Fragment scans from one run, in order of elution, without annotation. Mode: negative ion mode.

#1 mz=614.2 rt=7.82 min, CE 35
454.3 (25), 522.7 (12), 523.7 (76), 526.5 (67), 545.6 (7), 551.8 (40), 552.8 (100), 567.8 (35), 568.9 (56), 569.8 (96), 577.3 (35), 583.1 (13), 593.8 (21), 597.2 (44)

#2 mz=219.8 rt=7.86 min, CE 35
137.1 (3), 161.7 (4), 174.5 (17), 175.9 (32), 176.9 (8), 192.1 (6), 201.8 (100), 204.9 (93), 219.9 (9)

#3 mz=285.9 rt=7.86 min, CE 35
159.2 (2), 168.3 (2), 240.0 (100), 242.0 (9), 247.6 (1), 267.1 (1)

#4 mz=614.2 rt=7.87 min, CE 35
326.2 (11), 420.7 (21), 484.8 (8), 506.9 (100), 524.0 (29), 547.1 (18), 569.0 (11), 570.0 (6), 582.4 (30), 604.8 (66), 605.4 (17)

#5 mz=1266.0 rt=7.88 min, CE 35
1005.8 (15), 1106.1 (100), 1219.9 (6), 1247.4 (59), 1261.4 (55)

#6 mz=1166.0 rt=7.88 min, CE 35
1006.1 (100), 1104.4 (15), 1130.4 (19)

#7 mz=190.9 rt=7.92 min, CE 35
102.8 (2), 146.9 (100), 163.0 (1), 164.0 (1)

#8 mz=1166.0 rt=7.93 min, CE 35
1006.2 (100)

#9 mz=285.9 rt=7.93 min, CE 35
201.0 (2), 214.1 (1), 229.2 (1), 240.0 (100), 242.0 (6), 248.0 (2), 258.2 (2), 268.0 (3)

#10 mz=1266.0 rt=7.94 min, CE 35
1105.5 (7), 1106.1 (100)

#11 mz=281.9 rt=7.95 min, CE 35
235.9 (100), 238.1 (12), 246.0 (7), 254.3 (5), 263.9 (23)

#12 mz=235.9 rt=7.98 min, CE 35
101.9 (3), 145.8 (100), 191.9 (14), 220.9 (2)

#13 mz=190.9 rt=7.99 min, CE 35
111.0 (1), 146.9 (100)

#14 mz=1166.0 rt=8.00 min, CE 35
884.4 (4), 1006.1 (100), 1165.6 (47)

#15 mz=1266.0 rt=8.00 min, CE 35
906.0 (100), 1106.0 (66), 1201.4 (25)

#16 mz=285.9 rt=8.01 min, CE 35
125.9 (1), 214.0 (1), 215.0 (2), 218.0 (3), 224.0 (1), 240.0 (100), 242.0 (8), 250.0 (1), 257.7 (2), 267.0 (3)

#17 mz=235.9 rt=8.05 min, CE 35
101.8 (2), 145.9 (100), 190.0 (1), 191.3 (7), 192.0 (12)

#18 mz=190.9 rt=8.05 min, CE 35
146.9 (100)

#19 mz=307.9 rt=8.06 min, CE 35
153.1 (1), 216.0 (3), 217.4 (2), 235.8 (1), 261.0 (3), 261.9 (2), 263.3 (6), 263.9 (100), 289.8 (4)

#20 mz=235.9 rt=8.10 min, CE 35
102.0 (1), 145.9 (100), 146.9 (2), 147.8 (1), 163.9 (1), 191.2 (4), 192.0 (11), 220.1 (1)

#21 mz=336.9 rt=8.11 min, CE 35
146.9 (4), 190.9 (100), 262.9 (3), 264.6 (9), 291.0 (40), 292.8 (65), 301.0 (5), 308.9 (10), 318.2 (71)

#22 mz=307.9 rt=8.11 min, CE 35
150.9 (1), 191.2 (2), 193.3 (4), 210.2 (4), 215.9 (8), 217.8 (2), 236.0 (7), 245.0 (3), 260.9 (6), 262.1 (11), 263.8 (100), 272.3 (2), 290.1 (10), 292.8 (2)

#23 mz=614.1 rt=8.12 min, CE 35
187.0 (20), 265.4 (65), 428.6 (10), 513.2 (15), 567.8 (35), 570.4 (74), 577.7 (100), 599.0 (43), 604.9 (19)

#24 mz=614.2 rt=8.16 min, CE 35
428.1 (19), 433.8 (51), 545.6 (28), 552.9 (54), 555.1 (29), 567.4 (25), 573.1 (90), 584.7 (21), 594.0 (42), 595.6 (36), 605.2 (100)

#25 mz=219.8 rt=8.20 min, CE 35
82.9 (3), 129.7 (3), 162.0 (17), 175.1 (34), 175.9 (6), 181.9 (3), 183.9 (7), 193.2 (5), 202.0 (100), 202.7 (6), 204.2 (5), 204.9 (56), 205.5 (4), 219.9 (24)

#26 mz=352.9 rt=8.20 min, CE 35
146.9 (1), 190.7 (1), 218.9 (8), 262.9 (100), 264.8 (17), 280.7 (4), 285.0 (1), 307.0 (21), 309.0 (7), 309.6 (1), 317.0 (1), 331.0 (3), 335.0 (4)

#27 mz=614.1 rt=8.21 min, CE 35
321.9 (28), 467.3 (17), 551.7 (34), 560.8 (40), 568.4 (100), 569.8 (29), 575.9 (55), 579.8 (44)

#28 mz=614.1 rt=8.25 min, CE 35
316.2 (11), 478.7 (88), 511.9 (42), 513.7 (50), 526.1 (57), 529.7 (37), 558.3 (35), 566.6 (16), 567.9 (58), 568.5 (20), 578.7 (64), 581.7 (28), 596.7 (100), 597.9 (22), 613.8 (31)

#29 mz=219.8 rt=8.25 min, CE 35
146.0 (2), 173.9 (5), 175.0 (4), 175.9 (4), 182.0 (5), 184.0 (4), 201.8 (100), 204.8 (18), 219.8 (9)

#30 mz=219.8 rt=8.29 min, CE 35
83.3 (2), 129.9 (2), 136.1 (3), 155.0 (2), 173.1 (6), 173.9 (8), 175.9 (3), 181.8 (5), 184.0 (4), 191.2 (2), 201.9 (100), 204.6 (21), 205.4 (2), 220.0 (9)

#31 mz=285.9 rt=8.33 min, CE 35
126.2 (2), 197.8 (2), 199.6 (1), 209.8 (2), 213.8 (2), 218.0 (1), 226.3 (1), 240.0 (100), 241.6 (5), 255.7 (4), 268.2 (5)

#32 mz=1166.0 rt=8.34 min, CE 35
906.2 (37), 1006.0 (100), 1025.9 (3), 1146.2 (3)

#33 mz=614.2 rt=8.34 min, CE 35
467.9 (23), 469.8 (14), 478.9 (7), 489.8 (5), 519.8 (26), 522.3 (15), 523.8 (63), 524.7 (16), 525.7 (14), 526.9 (21), 540.9 (100), 542.6 (12), 545.9 (56), 567.7 (11), 568.7 (27), 591.0 (19), 605.6 (18)

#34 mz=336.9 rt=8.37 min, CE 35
102.9 (1), 146.9 (14), 190.9 (100), 262.9 (7), 290.9 (2), 292.8 (65)

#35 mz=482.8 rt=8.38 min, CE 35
190.9 (3), 292.8 (2), 334.9 (2), 336.9 (100), 392.7 (1), 436.7 (2), 438.9 (4)

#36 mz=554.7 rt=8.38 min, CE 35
364.9 (2), 408.9 (31), 464.7 (2), 480.8 (100), 498.0 (3), 498.6 (14), 508.9 (1), 510.6 (6), 536.4 (1)

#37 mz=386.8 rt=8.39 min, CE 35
341.0 (100), 342.8 (1), 368.9 (18)

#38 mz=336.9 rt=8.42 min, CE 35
102.8 (1), 146.9 (13), 190.9 (100), 262.9 (8), 290.9 (3), 292.9 (77)

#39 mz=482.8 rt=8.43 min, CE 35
146.9 (1), 190.8 (4), 292.8 (3), 334.9 (2), 336.9 (100), 338.9 (1), 392.7 (2), 414.9 (1), 436.7 (4), 438.8 (4)

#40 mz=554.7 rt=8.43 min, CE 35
364.9 (2), 407.3 (1), 408.9 (32), 464.9 (3), 480.8 (100), 492.6 (2), 498.5 (17), 508.6 (2), 510.7 (5), 526.7 (1), 533.0 (2), 534.9 (1)

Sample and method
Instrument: LTQ-FT (Thermo Fisher Scientific)
Sample: blank injection
Data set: LC-MS analysis of parsley
